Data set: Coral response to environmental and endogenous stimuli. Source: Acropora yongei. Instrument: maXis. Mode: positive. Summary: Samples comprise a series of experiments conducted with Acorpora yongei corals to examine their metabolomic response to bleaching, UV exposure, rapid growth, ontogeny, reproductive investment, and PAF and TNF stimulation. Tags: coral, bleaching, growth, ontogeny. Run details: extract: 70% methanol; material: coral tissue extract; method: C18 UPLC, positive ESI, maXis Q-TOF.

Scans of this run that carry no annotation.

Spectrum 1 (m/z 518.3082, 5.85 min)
mz: 104.108, 184.075, 185.076, 258.114, 335.259, 500.321
abundance: 35, 100, 14, 4, 4, 7

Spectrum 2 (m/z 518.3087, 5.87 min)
mz: 94.113, 104.108, 134.999, 146.977, 163.025, 184.073, 185.080, 240.098, 244.049, 250.005, 258.114, 260.108, 264.139, 269.055, 335.264, 429.137, 457.227, 500.312
abundance: 6, 37, 10, 5, 6, 100, 9, 5, 7, 8, 6, 5, 5, 5, 10, 6, 11, 20

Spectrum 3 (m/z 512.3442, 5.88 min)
mz: 104.106, 109.100, 132.102, 161.128, 173.143, 178.114, 185.136, 194.130, 241.197, 252.142, 259.204, 330.874, 351.144, 396.238, 397.210, 413.233, 418.880, 457.231
abundance: 100, 59, 46, 56, 52, 49, 48, 48, 55, 67, 48, 49, 48, 52, 48, 50, 53, 60

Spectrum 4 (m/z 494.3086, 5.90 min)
mz: 104.107, 123.079, 125.000, 156.035, 184.077, 185.067, 213.075, 221.150, 224.075, 227.913, 250.194, 289.181, 300.896, 307.320, 333.203, 373.169, 415.491, 433.237
abundance: 44, 13, 18, 14, 100, 14, 12, 15, 13, 12, 13, 13, 16, 14, 13, 12, 13, 15

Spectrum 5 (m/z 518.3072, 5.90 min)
mz: 104.109, 107.083, 124.994, 162.132, 166.068, 181.124, 184.076, 193.086, 235.126, 237.215, 261.143, 276.888, 282.148, 293.134, 457.232, 458.249, 490.945, 516.330
abundance: 30, 20, 21, 17, 14, 19, 100, 20, 14, 14, 15, 16, 17, 15, 18, 14, 15, 15

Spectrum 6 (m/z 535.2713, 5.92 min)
mz: 104.106, 123.115, 192.956, 207.101, 239.092, 251.168, 259.173, 263.161, 299.972, 305.129, 349.201, 368.879, 371.199, 373.235, 376.336, 412.810, 475.226, 533.277
abundance: 100, 32, 32, 32, 34, 35, 39, 34, 32, 34, 36, 33, 35, 40, 35, 35, 34, 57

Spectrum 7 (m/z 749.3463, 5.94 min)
mz: 95.091, 109.103, 122.072, 135.052, 255.126, 288.931, 289.073, 313.184, 317.180, 403.178, 524.237, 534.719, 557.262, 617.341, 656.334, 711.799, 745.642, 747.415
abundance: 100, 94, 74, 76, 70, 67, 89, 79, 76, 71, 81, 70, 71, 79, 79, 80, 66, 67

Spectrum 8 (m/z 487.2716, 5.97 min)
mz: 104.103, 117.069, 133.098, 165.123, 192.064, 203.056, 213.095, 217.190, 220.109, 245.080, 277.212, 293.918, 301.165, 359.294, 383.055, 390.264, 441.820, 447.806
abundance: 76, 78, 90, 74, 78, 74, 74, 78, 76, 93, 100, 74, 75, 85, 74, 78, 79, 85

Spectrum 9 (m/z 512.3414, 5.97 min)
mz: 104.106, 104.123, 105.105, 151.034, 153.057, 165.090, 189.089, 249.178, 301.213, 321.209, 349.237, 359.060, 363.293, 376.775, 378.895, 389.065, 469.214, 510.346
abundance: 100, 46, 32, 33, 45, 37, 33, 35, 42, 33, 46, 34, 34, 41, 38, 41, 36, 32

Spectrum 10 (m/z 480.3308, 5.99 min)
mz: 104.107, 105.107, 123.046, 124.997, 152.043, 166.065, 184.073, 195.046, 220.050, 249.184, 252.127, 254.979, 275.036, 277.109, 293.198, 309.241, 362.000, 462.324
abundance: 100, 12, 13, 21, 14, 13, 54, 12, 13, 11, 11, 11, 11, 10, 12, 14, 11, 17

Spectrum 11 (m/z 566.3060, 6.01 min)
mz: 119.085, 146.981, 147.118, 184.074, 185.076, 361.275, 383.250, 384.250, 507.244, 563.322
abundance: 4, 17, 4, 100, 6, 7, 5, 5, 12, 5

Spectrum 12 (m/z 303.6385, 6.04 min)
mz: 104.105, 121.019, 125.002, 135.001, 136.934, 137.095, 139.036, 140.927, 147.116, 166.065, 181.031, 181.056, 184.074, 184.957, 209.050, 233.116, 240.100, 264.058
abundance: 69, 22, 37, 24, 24, 21, 26, 22, 31, 40, 23, 26, 100, 21, 21, 21, 74, 23

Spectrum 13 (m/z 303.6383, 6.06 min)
mz: 112.993, 117.074, 125.094, 132.995, 145.032, 153.019, 167.090, 173.139, 180.965, 184.076, 203.110, 212.242, 214.248, 219.077, 228.193, 236.976, 240.100, 281.941
abundance: 26, 23, 27, 27, 23, 29, 25, 35, 30, 75, 24, 100, 29, 24, 28, 28, 63, 24

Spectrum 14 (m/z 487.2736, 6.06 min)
mz: 95.071, 119.083, 126.027, 135.006, 157.016, 169.087, 172.123, 185.077, 281.099, 297.841, 325.223, 330.838, 331.110, 333.181, 349.155, 421.009, 427.239, 429.261
abundance: 67, 74, 80, 70, 73, 67, 67, 83, 67, 86, 62, 62, 63, 59, 60, 70, 100, 64

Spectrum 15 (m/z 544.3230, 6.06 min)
mz: 104.109, 107.968, 167.987, 184.074, 221.120, 243.211, 262.983, 369.219, 387.469, 392.894, 401.278, 406.293, 469.239, 483.250, 484.252, 487.296, 505.234, 541.320
abundance: 13, 12, 12, 100, 11, 11, 10, 11, 11, 12, 11, 12, 10, 24, 15, 11, 29, 11

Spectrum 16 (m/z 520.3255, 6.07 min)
mz: 104.107, 125.001, 165.133, 173.135, 184.075, 185.081, 223.099, 297.838, 325.241, 337.277, 390.995, 394.996, 411.193, 444.267, 448.303, 481.231, 502.325, 517.315
abundance: 27, 10, 5, 6, 100, 6, 10, 6, 6, 6, 5, 5, 5, 6, 6, 9, 11, 5

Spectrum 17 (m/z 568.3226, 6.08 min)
mz: 104.108, 124.999, 184.074, 185.077, 258.111, 507.249, 550.330
abundance: 30, 6, 100, 6, 6, 10, 7

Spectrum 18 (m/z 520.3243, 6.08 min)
mz: 104.107, 135.085, 184.075, 185.080, 197.128, 207.141, 221.260, 233.144, 250.175, 263.125, 303.158, 322.169, 347.180, 362.887, 371.142, 381.192, 456.290, 517.302
abundance: 55, 7, 100, 9, 8, 7, 7, 9, 8, 8, 9, 9, 8, 8, 7, 8, 7, 8

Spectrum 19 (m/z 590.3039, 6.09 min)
mz: 104.108, 105.114, 123.088, 146.983, 184.074, 301.072, 367.199, 385.277, 405.302, 407.253, 487.227, 488.221, 505.230, 531.067, 531.248, 532.250
abundance: 33, 4, 4, 13, 9, 4, 6, 4, 6, 7, 5, 5, 6, 4, 100, 20

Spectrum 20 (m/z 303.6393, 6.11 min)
mz: 104.106, 112.991, 125.000, 133.101, 137.051, 148.036, 151.078, 154.940, 162.947, 166.063, 167.042, 180.956, 184.072, 192.960, 212.236, 226.017, 228.976, 239.107
abundance: 77, 60, 43, 21, 18, 20, 18, 20, 22, 24, 18, 25, 100, 22, 21, 32, 32, 20

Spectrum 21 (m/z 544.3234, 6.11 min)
mz: 104.108, 184.074, 185.076, 258.113, 526.329
abundance: 23, 100, 6, 4, 9

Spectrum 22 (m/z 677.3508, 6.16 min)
mz: 104.104, 148.992, 181.046, 208.061, 253.146, 258.900, 317.989, 322.244, 335.146, 351.170, 389.254, 424.877, 426.240, 451.190, 453.857, 499.849, 538.292, 543.355
abundance: 77, 97, 85, 72, 75, 78, 71, 85, 81, 80, 97, 75, 78, 100, 92, 83, 74, 74

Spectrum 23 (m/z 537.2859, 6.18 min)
mz: 104.108, 147.122, 181.121, 197.025, 227.079, 265.140, 277.159, 288.992, 348.245, 363.278, 404.794, 442.850, 447.313, 466.141, 502.312, 508.993, 534.272, 534.323
abundance: 84, 78, 68, 62, 61, 61, 61, 100, 64, 88, 93, 62, 65, 64, 64, 62, 74, 68

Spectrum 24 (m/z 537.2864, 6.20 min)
mz: 110.107, 120.086, 135.001, 137.053, 153.014, 174.069, 246.878, 267.107, 297.192, 365.915, 383.289, 391.870, 399.148, 447.309, 460.354, 520.403, 535.207, 535.311
abundance: 82, 71, 86, 67, 71, 96, 78, 69, 68, 73, 65, 64, 68, 67, 65, 100, 67, 69

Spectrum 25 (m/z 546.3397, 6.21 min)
mz: 112.988, 119.083, 124.999, 132.983, 158.962, 184.075, 185.076, 186.084, 209.079, 227.082, 261.121, 307.853, 333.203, 363.287, 364.310, 383.184, 439.268, 527.262
abundance: 10, 7, 7, 7, 9, 100, 22, 10, 10, 7, 8, 8, 9, 20, 8, 9, 7, 7

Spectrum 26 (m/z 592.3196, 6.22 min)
mz: 104.107, 120.969, 131.083, 146.985, 179.107, 208.000, 222.905, 237.154, 306.835, 331.266, 403.274, 409.270, 427.296, 507.249, 533.264, 534.263, 535.271, 589.352
abundance: 88, 12, 7, 16, 8, 10, 8, 7, 8, 8, 7, 11, 7, 16, 100, 29, 20, 9

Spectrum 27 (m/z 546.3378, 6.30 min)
mz: 104.107, 123.117, 146.987, 184.074, 185.076, 208.093, 215.148, 225.113, 237.148, 258.116, 263.122, 327.906, 363.195, 363.292, 457.280, 457.371, 485.322, 544.790
abundance: 47, 17, 20, 100, 29, 24, 17, 18, 17, 21, 20, 19, 18, 37, 20, 18, 17, 18

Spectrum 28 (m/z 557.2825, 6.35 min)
mz: 95.087, 109.099, 111.116, 122.980, 137.138, 158.965, 179.179, 216.019, 221.224, 239.235, 244.983, 258.253, 266.278, 313.274, 314.280, 375.216, 421.214, 543.239
abundance: 14, 27, 16, 14, 27, 16, 14, 16, 19, 29, 17, 22, 16, 100, 39, 15, 15, 15

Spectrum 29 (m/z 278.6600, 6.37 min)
mz: 104.107, 112.993, 118.919, 130.999, 136.932, 154.943, 162.948, 165.090, 174.947, 180.958, 184.073, 192.960, 210.970, 236.990, 252.026, 254.996, 259.047, 261.157
abundance: 81, 59, 32, 25, 100, 41, 34, 17, 34, 36, 48, 38, 36, 15, 18, 32, 18, 17

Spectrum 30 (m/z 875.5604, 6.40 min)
mz: 142.024, 183.060, 233.125, 266.285, 284.290, 420.285, 421.352, 438.298, 439.300, 440.295, 440.334, 445.278, 505.336, 507.230
abundance: 5, 4, 4, 4, 6, 7, 5, 100, 24, 11, 9, 4, 5, 4

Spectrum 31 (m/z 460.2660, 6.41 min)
mz: 120.966, 146.006, 176.993, 178.002, 195.005, 243.124, 247.212, 266.286, 284.291, 337.273, 338.280, 339.284, 380.881, 399.218, 417.237, 418.236, 419.240, 433.213
abundance: 12, 9, 86, 6, 27, 7, 7, 9, 5, 26, 7, 5, 6, 13, 100, 25, 10, 5

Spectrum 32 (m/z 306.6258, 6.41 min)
mz: 107.085, 118.918, 119.082, 136.931, 141.024, 154.944, 172.954, 180.957, 192.960, 193.058, 196.957, 200.050, 210.971, 211.964, 228.980, 229.975, 240.963, 260.144
abundance: 19, 46, 18, 100, 20, 36, 19, 32, 45, 20, 24, 18, 50, 20, 40, 21, 18, 18

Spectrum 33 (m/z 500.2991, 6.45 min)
mz: 106.065, 110.984, 121.098, 124.077, 125.000, 125.080, 181.025, 186.029, 198.085, 204.044, 205.050, 206.054, 260.068, 275.165, 286.033, 300.177, 369.204, 445.269
abundance: 71, 13, 12, 100, 46, 23, 42, 18, 12, 58, 15, 12, 29, 12, 15, 12, 12, 29

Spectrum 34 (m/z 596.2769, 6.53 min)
mz: 104.108, 120.968, 123.080, 189.984, 195.006, 208.001, 219.137, 282.038, 389.302, 411.296, 429.301, 485.125, 491.253, 492.254, 509.265, 510.270, 535.281, 536.282
abundance: 7, 9, 7, 8, 12, 46, 9, 12, 33, 11, 11, 7, 39, 10, 100, 22, 8, 9

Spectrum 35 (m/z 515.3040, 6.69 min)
mz: 178.107, 186.080, 214.923, 249.103, 273.115, 277.225, 280.156, 292.895, 293.178, 357.170, 373.284, 379.341, 385.240, 398.901, 399.196, 429.290, 470.266, 513.268
abundance: 96, 100, 74, 90, 74, 66, 81, 96, 69, 69, 68, 66, 91, 72, 81, 75, 71, 65

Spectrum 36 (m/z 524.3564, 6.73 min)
mz: 98.075, 103.077, 125.000, 184.074, 185.073, 207.098, 213.124, 260.077, 263.067, 302.891, 320.902, 337.094, 347.106, 390.295, 433.034, 447.318, 491.342, 506.361
abundance: 6, 7, 7, 100, 16, 7, 6, 6, 6, 7, 5, 6, 6, 6, 7, 7, 6, 6

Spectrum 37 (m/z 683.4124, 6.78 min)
mz: 131.909, 135.050, 151.073, 175.031, 210.096, 213.086, 238.907, 255.116, 267.976, 290.177, 307.222, 365.184, 385.216, 392.883, 464.853, 541.982, 571.259, 681.357
abundance: 58, 58, 48, 63, 55, 61, 48, 74, 49, 84, 55, 57, 58, 72, 59, 100, 51, 54

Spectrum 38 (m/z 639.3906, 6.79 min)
mz: 107.964, 173.109, 181.081, 205.089, 205.160, 205.908, 208.007, 253.149, 291.080, 295.134, 325.186, 329.150, 329.220, 348.089, 365.150, 378.221, 381.188, 622.320
abundance: 77, 95, 70, 71, 70, 83, 69, 74, 62, 74, 87, 61, 100, 71, 69, 74, 61, 73

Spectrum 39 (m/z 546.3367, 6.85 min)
mz: 104.107, 120.971, 146.982, 176.990, 184.073, 209.119, 278.074, 279.161, 282.041, 293.148, 341.301, 342.313, 362.167, 436.848, 450.847, 487.279, 488.282, 489.276
abundance: 77, 23, 24, 18, 23, 17, 14, 15, 14, 16, 36, 14, 14, 15, 20, 100, 41, 20

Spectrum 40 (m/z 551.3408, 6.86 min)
mz: 161.992, 184.072, 185.076, 201.048, 207.998, 240.148, 291.236, 309.129, 332.168, 341.294, 342.310, 347.106, 348.304, 363.276, 368.328, 388.889, 449.125, 465.256
abundance: 33, 100, 27, 20, 30, 19, 19, 29, 21, 20, 25, 22, 22, 19, 19, 22, 24, 19

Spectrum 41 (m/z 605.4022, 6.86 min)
mz: 125.008, 164.071, 184.076, 198.981, 253.143, 262.925, 284.295, 313.142, 333.214, 334.236, 337.211, 358.766, 391.251, 444.242, 507.284, 580.093, 585.411, 603.414
abundance: 18, 22, 100, 25, 20, 25, 19, 18, 19, 28, 22, 20, 18, 24, 21, 21, 19, 20

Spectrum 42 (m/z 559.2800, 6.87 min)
mz: 123.081, 149.130, 195.003, 196.003, 198.979, 315.274, 339.172, 340.967, 347.232, 364.101, 365.300, 383.200, 390.905, 405.331, 444.821, 487.200, 502.299, 503.303
abundance: 14, 14, 100, 16, 17, 17, 15, 18, 16, 17, 42, 15, 14, 15, 15, 15, 16, 16

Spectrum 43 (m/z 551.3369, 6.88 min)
mz: 104.105, 140.113, 184.075, 194.990, 227.180, 237.150, 265.853, 277.212, 279.157, 307.214, 325.136, 334.206, 368.324, 398.905, 419.226, 437.097, 464.509, 507.324
abundance: 30, 27, 100, 31, 27, 28, 30, 26, 32, 26, 28, 29, 27, 27, 41, 29, 35, 26

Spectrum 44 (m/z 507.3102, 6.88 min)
mz: 135.006, 135.933, 148.880, 165.054, 195.068, 222.077, 348.293, 358.834, 363.805, 365.154, 367.315, 371.183, 445.312, 447.325, 463.322, 466.162, 487.300, 504.324
abundance: 57, 64, 87, 58, 60, 53, 54, 53, 56, 61, 53, 61, 60, 62, 58, 63, 54, 100

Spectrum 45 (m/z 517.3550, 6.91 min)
mz: 107.966, 122.982, 163.076, 219.104, 228.093, 233.086, 235.126, 237.187, 254.141, 300.926, 307.923, 348.854, 364.880, 387.219, 459.244, 470.266, 515.262, 515.316
abundance: 97, 65, 65, 76, 72, 89, 86, 79, 78, 76, 67, 100, 97, 93, 75, 71, 72, 93

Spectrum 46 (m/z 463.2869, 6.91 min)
mz: 135.991, 161.094, 179.112, 209.081, 263.099, 294.319, 308.161, 309.174, 312.327, 337.108, 346.361, 363.179, 377.158, 392.290, 403.273, 424.282, 447.267, 448.303
abundance: 19, 20, 19, 20, 22, 100, 22, 19, 31, 16, 19, 17, 16, 21, 16, 19, 21, 16

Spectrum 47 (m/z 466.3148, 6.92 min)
mz: 155.011, 294.315, 295.318, 296.318, 312.328, 313.329, 392.294, 394.292, 463.301, 464.306
abundance: 11, 100, 24, 4, 33, 7, 8, 6, 6, 9

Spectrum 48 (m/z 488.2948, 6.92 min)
mz: 140.965, 145.999, 146.982, 176.995, 195.003, 259.948, 365.301, 366.302, 396.263, 401.154, 411.165, 427.261, 445.268, 446.273, 447.283, 449.281, 471.294, 485.348
abundance: 9, 8, 11, 76, 19, 9, 16, 10, 11, 12, 10, 19, 100, 22, 11, 10, 11, 9

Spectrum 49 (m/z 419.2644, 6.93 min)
mz: 107.048, 110.979, 121.102, 151.147, 161.130, 172.950, 179.104, 219.133, 237.951, 271.047, 286.888, 291.966, 293.139, 359.268, 361.281, 383.211, 417.260, 417.301
abundance: 73, 64, 61, 74, 79, 67, 89, 63, 74, 64, 60, 69, 64, 91, 67, 93, 86, 100

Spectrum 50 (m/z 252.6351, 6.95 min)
mz: 102.925, 118.921, 120.923, 122.105, 123.044, 136.931, 144.936, 153.093, 154.945, 155.075, 157.026, 162.957, 181.941, 187.037, 194.971, 207.172, 216.979, 251.001
abundance: 9, 46, 12, 16, 13, 100, 11, 10, 25, 9, 9, 10, 9, 9, 10, 10, 10, 10

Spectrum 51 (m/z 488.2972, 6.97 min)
mz: 120.965, 145.999, 176.993, 177.998, 195.004, 365.300, 427.257, 445.270, 446.272, 447.281
abundance: 13, 10, 59, 6, 6, 11, 8, 100, 23, 9

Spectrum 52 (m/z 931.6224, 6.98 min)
mz: 172.090, 198.054, 313.318, 362.922, 448.324, 466.330, 467.329, 468.333, 527.770, 533.383, 572.359, 689.402, 717.194, 737.806, 757.707, 761.222, 785.100, 800.408
abundance: 7, 8, 7, 6, 7, 100, 41, 14, 6, 7, 7, 6, 7, 7, 9, 6, 7, 7

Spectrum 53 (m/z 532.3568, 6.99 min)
mz: 104.107, 105.109, 140.068, 172.955, 220.106, 249.216, 255.129, 358.137, 445.324, 447.372, 473.302, 474.304, 475.304, 485.262, 490.421, 501.282, 508.289
abundance: 15, 4, 4, 4, 5, 5, 6, 6, 5, 5, 100, 17, 5, 9, 4, 4, 5

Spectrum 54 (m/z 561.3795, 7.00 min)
mz: 109.105, 135.006, 136.005, 139.078, 152.043, 195.003, 220.943, 262.112, 274.185, 305.042, 307.117, 379.221, 387.932, 389.313, 400.250, 406.245, 467.262, 545.337
abundance: 52, 47, 40, 53, 45, 100, 39, 45, 41, 47, 44, 50, 43, 41, 41, 41, 41, 47

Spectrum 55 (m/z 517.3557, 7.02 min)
mz: 134.110, 135.004, 175.147, 209.082, 235.175, 247.164, 249.109, 255.123, 259.150, 263.167, 327.182, 367.146, 375.254, 377.120, 385.854, 388.254, 467.797, 501.314
abundance: 78, 77, 65, 74, 86, 80, 80, 68, 84, 68, 80, 65, 100, 74, 80, 68, 71, 80

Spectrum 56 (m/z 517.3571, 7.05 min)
mz: 106.949, 140.066, 195.099, 263.153, 308.234, 320.338, 332.905, 377.401, 393.869, 405.234, 431.259, 459.235, 459.355, 461.320, 471.293, 472.288, 498.203, 515.804
abundance: 88, 80, 74, 65, 73, 65, 100, 72, 66, 84, 74, 70, 84, 73, 73, 74, 84, 89

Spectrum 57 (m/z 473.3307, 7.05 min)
mz: 107.964, 123.081, 139.006, 159.115, 167.077, 181.946, 261.909, 279.127, 293.137, 300.926, 301.883, 338.198, 371.263, 378.821, 387.281, 431.261, 454.145, 458.336
abundance: 81, 66, 62, 74, 82, 63, 100, 77, 77, 60, 79, 59, 85, 74, 63, 60, 62, 64

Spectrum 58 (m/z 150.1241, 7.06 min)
mz: 120.082, 121.085, 134.097, 135.104, 136.108
abundance: 24, 5, 51, 100, 11

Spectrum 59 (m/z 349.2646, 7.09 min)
mz: 109.065, 123.081, 124.083, 133.104, 135.080, 136.088, 137.101, 142.078, 149.131, 179.144, 180.146, 189.042, 275.201, 276.219, 293.214, 307.224, 331.257, 334.261
abundance: 11, 100, 18, 11, 15, 7, 7, 6, 7, 71, 7, 6, 12, 7, 56, 7, 11, 6

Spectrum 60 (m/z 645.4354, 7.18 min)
mz: 104.107, 105.109, 163.073, 178.108, 179.099, 193.081, 227.952, 244.141, 277.173, 295.151, 304.903, 320.118, 320.225, 327.156, 396.901, 457.255, 493.418, 642.378
abundance: 100, 54, 48, 59, 53, 46, 45, 60, 48, 43, 58, 69, 51, 49, 48, 57, 46, 51

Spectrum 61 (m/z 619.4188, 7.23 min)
mz: 158.962, 184.079, 193.130, 198.099, 263.131, 269.134, 330.151, 375.286, 401.238, 410.846, 417.119, 422.857, 430.879, 455.040, 507.768, 567.195, 616.377, 617.356
abundance: 76, 96, 86, 100, 82, 99, 72, 63, 73, 70, 63, 75, 79, 73, 65, 75, 63, 89

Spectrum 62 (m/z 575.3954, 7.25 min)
mz: 173.015, 220.934, 226.948, 249.156, 277.172, 277.878, 304.906, 315.279, 370.861, 377.273, 389.305, 421.282, 487.177, 505.228, 525.358, 538.411, 573.282, 573.378
abundance: 82, 82, 80, 75, 78, 74, 75, 86, 85, 92, 97, 74, 78, 85, 80, 75, 100, 77

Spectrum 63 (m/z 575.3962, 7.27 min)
mz: 121.104, 149.103, 155.014, 213.135, 261.181, 280.192, 302.886, 316.279, 319.220, 360.898, 389.304, 390.306, 392.866, 403.272, 448.289, 503.364, 541.142, 552.797
abundance: 71, 91, 100, 62, 69, 63, 59, 72, 63, 58, 65, 67, 56, 56, 68, 72, 74, 64

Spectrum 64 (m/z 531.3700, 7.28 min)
mz: 104.105, 106.064, 239.078, 262.921, 277.129, 291.136, 299.081, 321.239, 324.902, 367.198, 373.202, 462.302, 471.284, 473.259, 473.295, 481.277, 499.002, 529.804
abundance: 46, 50, 61, 50, 45, 52, 44, 40, 47, 38, 42, 41, 40, 45, 100, 46, 40, 61

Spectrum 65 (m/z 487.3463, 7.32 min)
mz: 90.975, 122.980, 192.937, 193.083, 199.060, 240.919, 267.097, 271.227, 308.884, 330.881, 331.327, 357.200, 367.197, 368.202, 403.281, 411.249, 423.290, 475.138
abundance: 46, 46, 33, 45, 34, 37, 47, 54, 36, 40, 49, 36, 100, 47, 38, 36, 34, 39

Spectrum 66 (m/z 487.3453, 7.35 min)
mz: 111.116, 158.965, 177.998, 314.799, 321.815, 359.170, 367.194, 367.340, 368.198, 370.218, 385.170, 386.217, 412.235, 426.236, 431.214, 443.277, 454.820, 471.303
abundance: 13, 11, 12, 13, 12, 12, 100, 13, 29, 12, 13, 15, 13, 12, 13, 13, 16, 19

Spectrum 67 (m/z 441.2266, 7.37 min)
mz: 111.116, 151.036, 152.894, 165.100, 177.131, 193.080, 249.156, 268.286, 295.192, 307.103, 313.286, 315.088, 367.206, 393.229, 405.226, 419.161, 439.228, 441.228
abundance: 43, 46, 48, 57, 61, 47, 46, 59, 57, 57, 43, 37, 41, 56, 38, 39, 71, 100

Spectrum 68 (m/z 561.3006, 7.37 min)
mz: 121.100, 123.048, 124.126, 149.130, 189.163, 189.985, 192.230, 195.003, 197.002, 311.288, 367.322, 407.308, 426.289, 429.285, 469.274, 471.790, 558.389, 559.381
abundance: 9, 8, 10, 8, 8, 9, 9, 100, 8, 8, 32, 7, 10, 9, 9, 9, 7, 7

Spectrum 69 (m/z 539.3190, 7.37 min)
mz: 97.098, 98.984, 121.100, 135.117, 236.923, 238.934, 293.286, 298.900, 301.137, 352.177, 353.216, 367.318, 368.319, 379.143, 379.247, 386.475, 404.881, 454.136
abundance: 15, 15, 16, 20, 18, 14, 23, 13, 13, 15, 15, 100, 49, 14, 13, 15, 13, 14

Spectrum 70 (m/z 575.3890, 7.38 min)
mz: 221.156, 251.133, 253.136, 274.218, 288.917, 303.240, 304.906, 308.901, 347.257, 359.151, 367.260, 394.817, 469.295, 485.220, 503.242, 504.264, 505.345, 515.357
abundance: 62, 48, 61, 74, 55, 47, 56, 100, 76, 58, 46, 58, 49, 47, 62, 47, 49, 56

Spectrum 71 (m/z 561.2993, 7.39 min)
mz: 125.023, 135.119, 158.969, 195.004, 207.091, 207.129, 212.998, 269.039, 279.157, 292.905, 324.867, 358.834, 365.149, 367.321, 368.319, 429.343, 455.362, 559.327
abundance: 8, 8, 7, 100, 8, 7, 8, 11, 7, 7, 7, 7, 7, 20, 16, 7, 8, 7

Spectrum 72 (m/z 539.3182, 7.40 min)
mz: 98.984, 123.114, 125.132, 135.117, 175.948, 191.182, 195.101, 205.077, 207.103, 239.128, 279.163, 313.328, 333.202, 364.184, 367.321, 368.326, 397.896, 455.277
abundance: 16, 18, 18, 25, 18, 17, 18, 16, 18, 19, 22, 16, 18, 18, 100, 75, 17, 20

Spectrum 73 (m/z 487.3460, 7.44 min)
mz: 127.034, 170.999, 213.141, 240.886, 268.191, 317.130, 333.210, 353.261, 355.224, 368.195, 373.249, 376.130, 387.203, 403.275, 428.253, 447.258, 461.302, 485.216
abundance: 83, 78, 91, 98, 77, 69, 69, 78, 94, 82, 100, 71, 89, 77, 85, 92, 72, 83

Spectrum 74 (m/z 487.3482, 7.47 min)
mz: 167.034, 203.037, 216.923, 231.067, 242.932, 313.156, 315.145, 319.869, 349.155, 370.201, 398.302, 400.772, 401.115, 417.180, 445.257, 450.243, 452.832, 471.333
abundance: 73, 90, 65, 63, 76, 62, 58, 77, 87, 62, 65, 76, 71, 62, 100, 64, 59, 65
